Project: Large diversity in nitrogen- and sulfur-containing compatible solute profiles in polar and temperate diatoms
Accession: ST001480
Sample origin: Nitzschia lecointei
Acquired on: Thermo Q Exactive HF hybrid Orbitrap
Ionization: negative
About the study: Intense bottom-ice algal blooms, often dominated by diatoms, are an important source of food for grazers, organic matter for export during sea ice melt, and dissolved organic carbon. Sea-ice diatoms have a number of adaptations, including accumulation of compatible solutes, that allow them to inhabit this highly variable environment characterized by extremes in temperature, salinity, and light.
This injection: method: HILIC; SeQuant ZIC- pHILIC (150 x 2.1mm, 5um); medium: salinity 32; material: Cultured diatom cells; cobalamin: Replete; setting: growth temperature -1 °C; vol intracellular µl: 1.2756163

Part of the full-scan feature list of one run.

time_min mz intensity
10.65 92.024 6.8e5
10.65 148.051 5.8e5
10.65 82.029 5.2e5
10.65 136.051 5.0e5
10.65 134.035 5.0e5
10.65 157.051 4.7e5
10.65 120.056 4.7e5
10.65 130.040 4.6e5
10.65 150.067 4.3e5
10.65 163.062 4.2e5
10.65 171.067 4.1e5
10.65 159.066 3.8e5
10.65 147.067 3.8e5
10.65 111.055 3.3e5
10.65 95.024 3.3e5
10.65 138.067 3.0e5
10.65 122.033 2.9e5
10.65 144.056 1.7e5
10.65 202.073 1.6e5
10.65 97.040 1.4e5
10.67 68.013 5.0e5
10.67 110.035 3.4e5
10.67 84.008 1.4e5
10.69 164.035 1.7e5
10.69 155.001 1.7e5
10.70 373.112 2.4e5
10.70 96.984 2.3e5
10.70 191.019 1.6e5
10.70 191.038 9.7e4
10.71 78.966 1.6e5
10.71 237.023 1.6e5
10.71 72.008 1.3e5
10.73 337.907 3.4e5
10.73 404.559 1.4e5
10.73 116.933 1.0e5
10.74 96.976 5.8e5
10.74 316.163 4.3e5
10.74 60.967 3.3e5
10.74 77.968 1.6e5
10.74 163.024 1.5e5
10.74 60.974 1.3e5
10.74 87.044 1.0e5
10.76 136.051 4.6e5
10.76 134.035 4.0e5
10.76 186.078 3.8e5
10.76 81.045 3.7e5
10.76 86.024 2.9e5
10.76 187.061 2.3e5
10.76 100.985 2.1e5
10.76 115.075 1.6e5
10.76 193.035 1.2e5
10.77 92.024 6.2e5
10.77 82.040 5.7e5
10.77 82.029 5.7e5
10.77 123.055 5.0e5
10.77 105.045 4.9e5
10.77 163.062 4.4e5
10.77 107.043 4.4e5
10.77 148.051 4.2e5
10.77 171.067 3.9e5
10.77 173.957 3.7e5
10.77 124.051 3.4e5
10.77 174.954 2.3e5
10.77 155.946 2.0e5
10.77 177.078 1.9e5
10.77 114.019 1.8e5
10.79 210.059 2.3e5
10.79 89.023 2.2e5
10.79 113.023 1.3e5
10.80 157.015 5.5e5
10.82 116.928 6.2e5
10.82 232.925 3.1e5
10.82 208.934 1.7e5
10.82 135.944 1.2e5
10.82 111.019 9.5e4
10.83 304.145 3.3e5
10.83 134.960 1.9e5
10.83 60.975 1.1e5
10.85 207.051 6.1e5
10.85 60.869 6.0e5
10.85 61.005 2.2e5
10.85 101.060 1.4e5
10.85 87.019 1.2e5
10.85 115.003 8.4e4
10.88 194.905 3.4e5
10.88 177.041 1.7e5
10.88 427.123 1.3e5
10.89 145.051 6.3e5
10.89 60.967 6.1e5
10.89 131.035 4.2e5
10.89 154.061 4.2e5
10.89 118.040 3.4e5
10.89 156.943 2.0e5
10.89 121.040 1.5e5
10.89 112.985 1.2e5
10.89 125.035 1.2e5
10.89 116.933 1.1e5
10.91 61.017 4.6e5
10.91 60.974 1.3e5
10.91 78.918 1.1e5
10.92 213.074 2.1e5
10.92 172.976 8.7e4
10.94 132.983 2.0e5
10.94 85.028 1.4e5
10.94 88.003 1.2e5
10.96 171.012 2.0e5
10.96 134.981 8.3e4
10.97 136.051 3.5e5
10.97 61.027 2.2e5
10.97 103.998 1.1e5
11.00 96.008 1.6e5
11.00 215.033 1.6e5
11.02 61.017 3.2e5
11.02 148.961 1.6e5
11.04 115.039 1.5e5
11.04 115.003 8.6e4
11.05 140.965 2.0e5
11.07 91.021 1.2e5
11.07 72.992 1.1e5
11.07 87.019 9.2e4
11.08 100.039 7.9e4
11.10 91.058 3.8e5
11.10 135.944 1.2e5
11.11 114.055 1.3e5
11.13 214.080 2.1e5
11.15 92.024 3.9e5
11.15 60.947 2.7e5
11.15 112.039 2.1e5
11.15 181.014 1.3e5
11.15 87.044 1.2e5
11.15 144.056 1.0e5
11.16 125.035 1.4e5
11.16 80.916 1.4e5
11.16 111.019 9.6e4
11.18 113.035 2.8e5
11.19 135.029 5.2e5
11.19 61.027 2.8e5
11.19 272.173 1.7e5
11.22 120.056 7.1e5
11.22 105.045 6.9e5
11.22 118.040 6.8e5
11.22 131.035 6.6e5
11.22 148.051 5.9e5
11.22 171.067 5.7e5
11.22 130.040 5.6e5
11.22 157.051 5.2e5
11.22 134.035 4.3e5
11.22 214.081 2.0e5
11.24 118.050 4.2e5
11.25 201.019 2.3e5
11.25 299.098 2.2e5
11.27 60.869 7.0e5
11.27 227.493 1.9e5
11.27 146.058 1.0e5
11.27 101.071 1.0e5
11.28 313.101 2.2e5
11.28 128.054 8.1e4
11.30 313.113 5.1e5
11.30 319.028 2.6e5
11.30 230.039 2.2e5
11.31 335.083 1.1e5
11.33 167.043 5.8e5
11.33 185.041 2.6e5
11.33 101.060 1.5e5
11.33 99.019 1.5e5
11.33 173.083 1.4e5
11.33 91.021 1.3e5
11.33 190.073 1.2e5
11.33 108.056 1.1e5
11.33 243.032 9.8e4
11.34 87.019 1.2e5
11.34 146.024 8.0e4
11.36 61.115 7.1e5
11.36 189.059 1.6e5
11.36 64.000 1.6e5
11.36 132.983 1.3e5
11.38 168.015 2.9e5
11.38 225.034 1.8e5
11.38 339.905 1.8e5
11.38 144.056 1.6e5
11.38 149.046 1.6e5
11.38 61.010 1.6e5
11.39 148.961 1.1e5
11.39 100.039 9.2e4
11.41 89.023 1.1e5
11.42 215.067 1.6e5
11.44 140.965 1.5e5
11.45 402.165 2.0e5
11.45 84.008 1.4e5
11.45 103.998 9.2e4
11.45 206.163 8.6e4
11.46 186.078 3.1e5
11.46 146.072 2.6e5
11.46 164.035 1.1e5
11.48 85.028 2.3e5
11.48 112.998 1.5e5
11.52 257.099 4.4e5
11.54 226.048 7.2e5
11.54 237.002 3.3e5
11.54 192.988 3.3e5
